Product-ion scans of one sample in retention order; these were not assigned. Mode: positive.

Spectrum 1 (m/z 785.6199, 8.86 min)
mass: [749.5461, 749.6247, 184.0731, 599.5030, 744.5865, 59.0638, 185.0764, 603.5361, 727.5673, 708.7030, 708.6073, 768.6220, 432.3536, 723.6311, 433.3532, 450.3611, 451.3690, 409.3307, 783.1047, 609.1924, 632.6399, 186.0781, 748.6219, 708.6774, 744.4732]
y: [999, 677, 523, 216, 143, 135, 98, 96, 81, 78, 58, 45, 38, 37, 35, 34, 33, 32, 31, 28, 28, 25, 23, 23, 20]

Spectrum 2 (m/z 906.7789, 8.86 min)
mass: [906.7697, 785.5897, 577.5220, 871.7362, 615.4977, 589.4813, 184.0729, 749.5552, 749.6199, 507.4012, 467.3748, 633.5020, 533.4221, 853.7347, 607.4850, 846.5894, 493.3914, 632.4960, 889.4180, 606.4794]
y: [999, 946, 135, 120, 95, 79, 66, 64, 58, 40, 31, 30, 30, 29, 28, 27, 27, 24, 22, 21]

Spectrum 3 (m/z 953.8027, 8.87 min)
mass: [906.7694, 906.7250, 785.5950, 577.5212, 871.7456, 615.4991, 589.4908, 759.5807, 533.4169, 785.6377, 853.7340, 633.5034, 59.0639, 493.3835, 895.6967, 632.4899, 507.4059, 578.5158, 771.6477, 607.4890, 749.5558, 846.5916, 467.3689, 889.7298, 906.6092, 848.6852, 277.2174, 579.5286]
y: [999, 574, 246, 233, 169, 154, 93, 83, 65, 63, 54, 51, 50, 43, 42, 40, 35, 30, 28, 27, 25, 24, 23, 22, 21, 21, 21, 20]

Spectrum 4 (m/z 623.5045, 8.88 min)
mass: [623.5012, 264.2693, 614.6243, 337.2726, 614.5728, 614.1777, 614.4941, 368.3899]
y: [999, 915, 694, 97, 62, 41, 33, 19]

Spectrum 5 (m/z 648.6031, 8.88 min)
mass: [623.5040, 614.6193, 264.2695, 337.2727, 648.6081, 441.2894, 630.6109, 442.2958, 348.1824, 613.5636, 646.4136]
y: [999, 555, 310, 104, 58, 39, 38, 35, 29, 26, 22]

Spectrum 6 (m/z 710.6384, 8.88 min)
mass: [648.4623, 605.5393, 410.3347, 411.3388, 623.5018, 59.0635, 409.3294, 577.5095, 412.3520, 614.6246, 413.3535, 604.5391, 436.3511, 437.3530, 408.3163, 634.6406, 576.5029, 264.2693, 407.3147, 435.3447, 442.2947, 60.0663, 693.5961, 603.5368]
y: [999, 314, 249, 218, 217, 206, 140, 117, 97, 95, 91, 82, 68, 65, 61, 57, 43, 40, 31, 28, 27, 25, 24, 22]

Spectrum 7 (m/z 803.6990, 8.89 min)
mass: [710.7004, 710.6180, 605.5415, 411.3394, 410.3331, 409.3266, 648.4630, 577.5085, 604.5354, 412.3474, 184.0722, 436.3549, 413.3529, 408.3204, 709.6945, 435.3442, 623.5012, 437.3532, 634.6371, 709.6064, 603.5360]
y: [999, 679, 217, 163, 133, 99, 94, 90, 79, 52, 49, 48, 48, 42, 34, 32, 30, 30, 24, 22, 20]

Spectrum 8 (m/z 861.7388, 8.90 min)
mass: [843.7324, 861.7300, 184.0738, 830.7033, 605.4780]
y: [999, 154, 129, 37, 30]

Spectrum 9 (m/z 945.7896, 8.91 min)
mass: [945.7879, 843.7323, 861.7305, 59.0634, 605.4800, 861.6213, 861.5581, 548.4805, 830.6992]
y: [999, 226, 113, 30, 22, 17, 10, 7, 7]

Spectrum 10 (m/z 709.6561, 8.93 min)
mass: [604.5386, 672.6266, 408.3196, 407.3159, 412.3510, 411.3468, 603.5336, 410.3347, 59.0635, 409.3317, 576.5070, 263.2376, 436.3507, 633.6387, 435.3481, 264.2401, 632.6329, 692.5889, 707.3752]
y: [999, 758, 634, 525, 488, 372, 153, 112, 87, 84, 52, 44, 36, 33, 30, 28, 26, 24, 22]

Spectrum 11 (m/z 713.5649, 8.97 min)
mass: [647.4585, 713.5682, 670.6021, 670.4475, 397.3301, 565.5190, 441.2883, 591.3962, 383.3132, 551.5013, 670.6654, 369.2988, 347.1780, 625.5153]
y: [999, 939, 253, 149, 138, 111, 81, 63, 61, 57, 49, 43, 33, 23]

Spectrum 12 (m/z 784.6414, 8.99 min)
mass: [184.0730, 775.6380, 739.5852, 734.6333, 775.5515, 734.5699, 185.0753, 463.3829, 715.4612, 597.4835, 439.3744, 601.5198, 775.2644, 539.4048, 437.3666, 725.5273, 775.2969, 629.5612, 547.4695, 599.5084, 407.3127]
y: [999, 760, 629, 203, 159, 76, 70, 67, 63, 61, 56, 45, 36, 35, 34, 30, 29, 29, 28, 26, 25]

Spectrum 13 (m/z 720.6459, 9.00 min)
mass: [699.5971, 720.6519, 685.6147, 423.3831, 699.4956, 337.2744, 703.6255, 429.3058, 579.5439, 601.5176, 699.1860, 579.5243, 184.0717, 657.1713, 375.2952, 357.2806]
y: [999, 340, 306, 191, 181, 173, 112, 74, 55, 48, 33, 33, 32, 27, 25, 23]

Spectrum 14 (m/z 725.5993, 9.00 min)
mass: [699.5956, 685.6130, 423.3866, 720.6526, 337.2755, 720.5627, 703.6210, 699.4966, 579.5330, 720.6079, 601.5075, 605.5546, 184.0732, 429.3048, 720.4735, 369.3414, 339.2894, 627.5423, 699.4415, 657.1843, 349.3474, 703.6746, 720.7111, 699.6809, 263.2402, 421.3767]
y: [999, 808, 375, 365, 299, 212, 152, 146, 111, 80, 74, 73, 64, 52, 45, 37, 34, 30, 30, 29, 28, 28, 24, 24, 22, 22]

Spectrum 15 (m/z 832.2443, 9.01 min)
mass: [793.6129, 832.2404, 355.0705, 725.6138, 429.0891, 699.5959, 761.5885, 656.1689, 281.0521, 299.0626, 197.0812, 685.6154, 503.1085, 775.6083, 729.5641, 652.5410, 221.0844]
y: [999, 896, 170, 40, 35, 35, 32, 31, 31, 31, 29, 28, 28, 28, 27, 26, 24]

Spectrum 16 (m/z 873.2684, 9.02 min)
mass: [832.2393, 793.6156, 873.2675, 355.0703, 184.0733, 656.1682, 299.0612, 415.0378, 429.0923, 59.0633, 503.1115, 359.0306, 239.0941]
y: [999, 350, 297, 176, 150, 73, 47, 32, 30, 28, 24, 23, 21]

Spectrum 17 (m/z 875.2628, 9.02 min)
mass: [872.7148, 832.2386, 873.2668, 875.2665, 184.0729, 873.4633, 793.6202, 873.7189, 601.5190, 575.5045, 355.0681, 599.5041, 591.1822, 577.5214, 656.1633, 873.5775, 575.5251, 593.1915, 59.0638, 829.6161, 576.4936, 831.7424, 815.1890, 813.4702, 503.1176]
y: [999, 630, 509, 292, 219, 199, 198, 174, 106, 84, 80, 77, 64, 62, 46, 45, 42, 41, 37, 33, 31, 28, 27, 22, 21]

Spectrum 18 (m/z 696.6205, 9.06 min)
mass: [686.6393, 646.6502, 696.6146, 678.6783, 397.3314, 591.5331, 581.5442, 664.6586, 409.3307, 395.3153, 264.2687, 628.6373, 423.3452, 577.5174, 660.6671]
y: [999, 251, 199, 119, 64, 52, 48, 40, 39, 34, 32, 31, 30, 25, 21]

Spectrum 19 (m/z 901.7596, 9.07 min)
mass: [901.7615, 722.7119, 722.6335, 603.5347, 59.0625, 425.3622, 423.3473, 722.5118, 617.5511, 421.3329, 602.5219, 604.5357, 646.6473, 575.5029, 601.5184, 449.3625, 898.9194]
y: [999, 267, 110, 30, 26, 22, 19, 15, 13, 13, 12, 10, 10, 9, 8, 8, 7]

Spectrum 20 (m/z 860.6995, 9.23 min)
mass: [715.5852, 601.5209, 710.6302, 605.5512, 587.4646, 575.5029, 409.3327, 184.0725, 843.7085, 411.3486, 577.5201, 563.4677, 549.4894, 561.4542, 825.7115]
y: [999, 219, 193, 141, 81, 73, 73, 59, 57, 52, 41, 35, 28, 25, 20]

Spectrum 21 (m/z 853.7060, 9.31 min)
mass: [853.6948, 767.6146, 803.6896, 762.6653, 59.0628, 795.6157, 803.5850, 743.6260, 601.5128, 768.6203, 803.7594, 235.0989, 575.5082, 803.4985, 355.1927, 803.5364, 795.6405, 793.6370, 762.6039, 747.5658, 761.6266, 779.6065, 761.6480, 491.3428, 617.1761, 597.4847, 701.5764, 821.6447]
y: [999, 571, 555, 74, 67, 36, 36, 30, 24, 24, 22, 21, 20, 18, 18, 18, 17, 17, 17, 17, 17, 16, 16, 14, 13, 12, 12, 11]

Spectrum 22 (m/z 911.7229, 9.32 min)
mass: [911.7249, 853.6961, 793.6119, 767.6187, 803.6878, 821.6502, 729.5620, 197.0799, 795.6362, 576.5071, 761.5853, 235.0951, 908.8464, 853.2431, 851.6604, 762.6547, 853.6226, 575.5107, 601.5162, 303.1595, 59.0626, 768.6151, 355.1923, 853.5557, 747.5820, 779.6027, 183.0652, 431.0880]
y: [999, 383, 124, 84, 84, 58, 38, 23, 21, 18, 17, 17, 13, 12, 12, 12, 12, 11, 11, 11, 11, 11, 10, 10, 10, 9, 9, 9]

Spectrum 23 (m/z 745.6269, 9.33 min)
mass: [59.0634, 604.5295, 604.5615, 184.0703]
y: [999, 990, 473, 224]

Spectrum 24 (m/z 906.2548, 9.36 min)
mass: [897.7540, 906.2608, 615.4996, 888.7645, 429.0864, 355.0702, 603.5323]
y: [999, 362, 104, 67, 55, 41, 23]

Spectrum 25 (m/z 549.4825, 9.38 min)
mass: [549.4888, 197.0796, 149.1306, 517.3668, 195.0376, 203.1821, 547.6588, 531.5542, 187.1495, 239.2337, 237.1127, 135.1176, 57.0765, 237.2159, 217.1211, 169.0869, 159.1201, 151.0732, 147.1153, 145.1033]
y: [999, 188, 34, 17, 16, 11, 10, 10, 10, 9, 9, 9, 7, 7, 7, 6, 6, 5, 5, 5]

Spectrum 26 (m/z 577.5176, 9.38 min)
mass: [577.5184, 197.0802, 549.4885, 549.3951, 559.4174, 545.3976, 237.1105, 265.2534, 549.5585, 149.1313, 239.2370, 163.1487, 495.3488, 177.1624, 203.1790, 575.7112, 393.3503, 175.1481, 217.1944, 135.1171, 441.2970, 181.0872]
y: [999, 193, 140, 60, 19, 15, 13, 12, 12, 12, 11, 9, 9, 8, 8, 7, 6, 6, 6, 5, 5, 5]

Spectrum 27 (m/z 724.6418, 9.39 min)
mass: [577.5206, 577.4264, 724.6487, 197.0800, 706.7060, 425.3644, 423.3472, 605.5546, 537.4886, 409.3352, 451.3797, 549.4923, 361.2754, 575.7050]
y: [999, 414, 252, 107, 65, 53, 38, 37, 33, 32, 31, 30, 22, 20]

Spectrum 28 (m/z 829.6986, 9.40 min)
mass: [829.7070, 750.6628, 453.3943, 575.5049, 477.3942, 750.5446, 184.0727, 561.4869, 589.5187, 577.5177, 463.3792, 59.0626, 491.4128, 796.6395, 603.5275, 451.3777, 724.6528, 449.3648, 724.7241, 812.6449, 750.4900, 493.4229]
y: [999, 968, 208, 185, 146, 99, 92, 69, 66, 63, 62, 53, 46, 43, 43, 40, 32, 32, 28, 26, 24, 20]

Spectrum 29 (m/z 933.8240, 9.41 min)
mass: [933.8171, 829.7068, 750.6671, 829.5543, 898.7642, 632.4988, 634.5135, 916.7762, 817.6069, 59.0630, 606.5563, 575.5020, 605.5477, 477.3960, 796.6387, 453.3977, 631.4934, 184.0726, 897.7200, 633.5107, 603.5339, 750.5645, 451.3791, 589.5142, 616.4990, 636.5316, 829.4883, 463.3693]
y: [999, 408, 97, 54, 47, 33, 29, 27, 27, 25, 23, 23, 21, 19, 17, 17, 16, 14, 13, 11, 9, 9, 9, 9, 8, 8, 8, 8]

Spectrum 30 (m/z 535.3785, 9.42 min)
mass: [535.3780, 197.0799, 509.3616, 237.1121, 517.3677, 455.3150, 503.3496, 217.1954, 161.1313, 149.1312, 231.1013, 263.1271, 181.0849, 147.1157, 203.1788, 189.1617, 175.1479, 283.2407, 285.2571, 491.3513, 441.3015, 195.1006, 215.1783, 251.1258, 439.2848, 159.1161, 163.1467, 339.3065]
y: [999, 450, 235, 41, 41, 41, 25, 19, 19, 19, 18, 17, 17, 16, 16, 15, 15, 15, 14, 14, 14, 13, 13, 13, 13, 13, 13, 12]

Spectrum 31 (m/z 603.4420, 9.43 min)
mass: [603.4404, 197.0802, 591.4417, 535.3768, 585.4281, 571.4133, 237.1106, 573.4304, 509.3637, 163.1472, 231.1023, 507.3460, 229.1941, 149.1316, 559.4147, 203.1795, 263.1262, 215.1779, 407.3677, 175.1476, 189.1656, 265.2517, 161.1315, 231.2086, 135.1163, 217.1940, 211.0944, 353.3196]
y: [999, 301, 292, 63, 28, 26, 25, 19, 17, 14, 13, 12, 12, 11, 11, 10, 10, 9, 9, 9, 9, 8, 8, 8, 8, 8, 8, 8]

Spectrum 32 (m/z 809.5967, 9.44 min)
mass: [795.6314, 197.0806, 809.5891, 777.6191, 763.5982, 237.1119, 599.5569, 149.1319, 203.1806, 745.5872, 231.1018, 713.5464, 749.6255, 543.4998, 189.1616, 184.0728, 181.0863, 217.1972, 177.1634, 163.1473, 175.1472, 263.1278, 585.5385, 161.1313, 169.0844, 271.2400, 211.0957, 182.0582]
y: [999, 624, 263, 129, 84, 62, 46, 41, 31, 31, 30, 30, 30, 29, 29, 28, 28, 27, 27, 26, 25, 24, 24, 24, 23, 23, 23, 22]

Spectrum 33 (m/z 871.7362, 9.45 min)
mass: [871.7325, 864.7181, 817.6100, 591.4977, 551.5059, 615.4990, 847.7388, 599.5025, 577.5165, 589.4790, 519.4393, 543.4435, 567.4371, 623.5031, 575.5012, 545.4547, 597.4882, 277.2151, 569.4501, 565.4823, 337.2713]
y: [999, 805, 637, 419, 162, 118, 98, 86, 77, 68, 62, 49, 46, 45, 37, 37, 31, 30, 24, 21, 20]

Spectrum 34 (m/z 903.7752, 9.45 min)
mass: [871.7321, 903.7635, 817.6159, 818.6167, 864.7117, 591.5009, 871.6624, 864.7612, 615.4971, 589.4826, 577.5255, 551.5021, 575.5035, 847.7304, 599.5104, 871.5608, 277.2162, 519.4412]
y: [999, 480, 227, 209, 190, 148, 143, 128, 127, 78, 46, 46, 42, 29, 28, 25, 25, 24]

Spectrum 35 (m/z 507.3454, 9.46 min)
mass: [467.3146, 197.0806, 507.3495, 399.2553, 467.4090, 449.3066, 435.2888, 287.1612, 381.2416, 237.1107, 217.1967, 257.2256, 169.0890, 385.2477, 154.0624, 367.2277, 161.1313, 206.0939, 263.1360, 189.1611, 182.0556, 231.1046, 175.1492, 251.1326, 223.0991, 275.1265, 489.3427, 245.1188]
y: [999, 786, 401, 300, 148, 116, 107, 81, 67, 62, 60, 55, 49, 49, 42, 42, 39, 38, 38, 38, 36, 34, 34, 33, 32, 32, 31, 31]

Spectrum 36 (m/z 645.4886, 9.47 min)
mass: [645.4888, 197.0801, 523.3770, 467.3156, 507.3446, 237.1116, 627.4817, 263.1283, 149.1322, 563.4031, 231.1038, 435.4066, 189.1630, 251.1274, 505.3696, 169.0858, 467.4014, 399.2564, 223.1011, 523.4810, 219.0968, 313.2942, 217.1946, 191.1801, 177.1634, 181.0834, 491.3491, 163.1492]
y: [999, 493, 409, 92, 60, 38, 29, 23, 23, 20, 17, 17, 17, 16, 16, 16, 16, 15, 15, 14, 14, 14, 14, 14, 14, 13, 13, 12]

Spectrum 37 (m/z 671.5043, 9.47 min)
mass: [671.5028, 659.5018, 645.4880, 197.0800, 523.3782, 237.1120, 653.4933, 467.3136, 507.3527, 639.4766, 659.6554, 563.4131, 271.2419, 509.3672, 211.0966, 495.3502, 549.3881, 263.1276, 215.1768, 229.1957, 575.4078, 449.4155, 203.1827, 627.4923, 231.2091]
y: [999, 751, 545, 383, 114, 41, 38, 35, 33, 30, 30, 27, 24, 20, 19, 19, 17, 16, 16, 16, 16, 16, 16, 15, 15]

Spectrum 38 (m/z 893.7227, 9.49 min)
mass: [853.6871, 893.7255, 840.7079, 858.7623]
y: [999, 670, 117, 23]

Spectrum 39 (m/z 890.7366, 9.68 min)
mass: [857.7358, 577.5197, 617.5154, 591.4996, 873.7555, 545.4562, 855.7420, 623.5052, 589.4846, 599.5049, 603.5352, 575.5028, 573.4891, 579.5344, 842.7261, 571.4719, 617.4563, 747.6190, 261.2222, 547.4681, 279.2333, 517.4211, 313.2729, 593.5179, 825.6907, 493.3869, 597.4901, 887.9625]
y: [999, 891, 888, 559, 491, 321, 257, 248, 156, 136, 136, 108, 101, 98, 69, 68, 45, 44, 36, 36, 35, 34, 33, 30, 29, 29, 29, 27]

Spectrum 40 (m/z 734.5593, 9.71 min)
mass: [571.4703, 734.5671, 184.0722, 377.0594, 571.5226, 616.1786]
y: [999, 429, 198, 26, 24, 22]

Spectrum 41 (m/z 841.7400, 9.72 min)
mass: [778.6890, 496.4436, 495.4393, 734.5697, 624.5126, 568.4438, 571.4696, 824.6844, 481.4259, 743.6229, 567.4390, 505.4252, 521.4560, 519.4420, 603.5316, 783.5768, 623.5043, 589.5222, 596.4769, 491.3406, 549.4854, 575.5030, 311.2364, 535.4739, 540.4136, 491.4113, 479.4111, 477.3942]
y: [999, 587, 491, 171, 164, 159, 148, 136, 115, 113, 91, 80, 67, 64, 64, 63, 63, 57, 56, 53, 53, 52, 51, 50, 49, 48, 47, 45]

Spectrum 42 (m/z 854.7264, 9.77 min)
mass: [854.7252, 804.7079, 547.4741, 575.5048, 509.4544, 804.5564, 507.4382, 533.4548, 531.4386, 559.4727, 561.4893, 577.5184, 549.4879, 766.6933, 493.4273, 837.7010, 589.5203, 535.4750, 545.4567, 781.6928, 621.4940, 505.4233, 573.4855, 587.5052, 581.4583, 597.4877, 521.4555, 781.5579]
y: [999, 775, 156, 137, 133, 125, 99, 82, 80, 72, 64, 62, 55, 52, 49, 42, 42, 41, 41, 40, 36, 33, 33, 30, 27, 26, 25, 24]

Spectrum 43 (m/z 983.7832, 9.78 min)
mass: [949.7238, 957.7932, 983.7859, 957.6717, 899.7083, 918.7537, 898.6999, 59.0628, 901.7129, 599.5006, 623.5125, 949.8243, 901.7510, 636.5039]
y: [999, 652, 586, 121, 98, 70, 55, 38, 33, 32, 26, 26, 23, 21]

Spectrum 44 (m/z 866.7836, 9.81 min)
mass: [851.7151, 830.7244, 521.4576, 551.5030, 593.5137, 623.5055, 575.5033, 547.4727, 573.4883, 599.5020, 545.4568, 593.4596, 533.4586, 313.2757, 601.5176, 571.4695, 595.4720, 559.4726, 597.4913, 311.2401, 849.6905, 833.7101, 561.4918, 849.7549]
y: [999, 330, 181, 143, 110, 102, 91, 60, 52, 49, 48, 44, 44, 40, 36, 35, 33, 29, 27, 27, 27, 22, 21, 21]

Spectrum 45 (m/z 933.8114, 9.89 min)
mass: [926.7321, 850.6989, 599.5019, 851.7018, 635.5008, 915.7493, 587.5029, 916.7445, 636.5063, 600.5061, 611.5021, 588.5039, 875.7105]
y: [999, 155, 87, 52, 50, 46, 35, 29, 29, 28, 24, 20, 20]

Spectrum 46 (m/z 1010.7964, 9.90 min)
mass: [933.7707, 926.7313, 1010.7999, 932.7738, 925.7232, 850.7025, 851.7087, 599.5034, 849.6980, 636.5096, 916.7523, 587.4963, 600.5096, 915.7468, 635.4986, 588.5171]
y: [999, 416, 279, 219, 212, 68, 54, 52, 41, 40, 33, 33, 32, 24, 23, 22]

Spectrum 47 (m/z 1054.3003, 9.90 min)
mass: [1054.2941, 933.7639, 925.7263, 1010.8062, 926.7296, 1010.6965, 932.7735, 933.8304, 933.6979, 355.0698, 849.7016, 1010.7670, 850.6996, 429.0899, 503.1072, 281.0519, 851.7105, 599.4913, 588.5122, 932.7321, 916.7418, 916.7754, 587.5005, 600.4968, 647.4953, 1010.8835, 341.0186, 852.6945]
y: [999, 708, 610, 503, 500, 437, 232, 188, 157, 136, 118, 91, 90, 89, 72, 57, 42, 41, 40, 38, 36, 36, 36, 34, 33, 33, 32, 32]

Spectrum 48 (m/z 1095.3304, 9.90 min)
mass: [1054.3041, 933.7794, 1095.3257, 925.7242, 1010.8015, 926.7316, 1010.7136, 355.0681, 932.7769, 1010.6732, 503.1059, 429.0864, 849.7023, 299.0622, 850.7024, 933.7094, 851.7064, 599.4996, 369.1268, 359.0314, 239.0938, 341.0161, 295.1035, 875.7227]
y: [999, 501, 371, 292, 285, 222, 146, 128, 124, 77, 72, 66, 52, 49, 38, 37, 31, 28, 27, 26, 25, 23, 22, 20]

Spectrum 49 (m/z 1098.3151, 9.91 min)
mass: [1054.2999, 1095.3243, 925.7208, 933.7698, 1010.8040, 926.7319, 195.0347, 1094.9115, 1010.7089, 933.8270, 1094.9585, 1095.6636, 355.0748, 503.1158, 849.6832, 1076.9258, 1094.9999, 925.7493, 1010.7592, 1095.7125, 899.7657, 932.7690, 1095.7462, 901.7005, 849.7250, 1076.9552, 429.0932, 900.7156]
y: [999, 757, 300, 284, 240, 240, 229, 226, 201, 167, 130, 115, 88, 78, 78, 75, 60, 57, 56, 56, 54, 52, 51, 50, 49, 47, 46, 43]

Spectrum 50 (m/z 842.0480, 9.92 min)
mass: [806.7242, 509.4547, 547.4699, 561.4855, 535.4713, 533.4562, 575.5032, 507.4380, 806.5712, 549.4886, 521.4562, 589.5203, 519.4391, 563.5042, 603.5392, 780.7015, 184.0734, 804.1865]
y: [999, 453, 417, 389, 322, 314, 248, 117, 88, 76, 73, 58, 38, 35, 25, 23, 21, 21]

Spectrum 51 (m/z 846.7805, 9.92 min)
mass: [549.4787, 548.4749, 829.7206, 601.5106, 575.4952, 573.4802, 547.4696, 600.5061, 574.4910, 572.4753, 577.5099, 576.5065, 550.4902, 551.4940, 546.4590, 603.5253, 806.7302, 599.5023, 571.4721, 811.7071, 844.0638, 602.5228, 545.4580, 561.4851, 509.4564, 263.2363, 828.7188, 264.2395]
y: [999, 967, 833, 642, 595, 501, 492, 453, 437, 346, 325, 288, 218, 205, 140, 133, 117, 115, 99, 98, 83, 79, 50, 42, 42, 41, 38, 31]

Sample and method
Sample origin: Rattus norvegicus
Preparation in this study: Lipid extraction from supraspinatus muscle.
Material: supraspinatus muscle
Time: 30 days after surgery
Setting: left shoulder
Health: rotator cuff tear
Dataset: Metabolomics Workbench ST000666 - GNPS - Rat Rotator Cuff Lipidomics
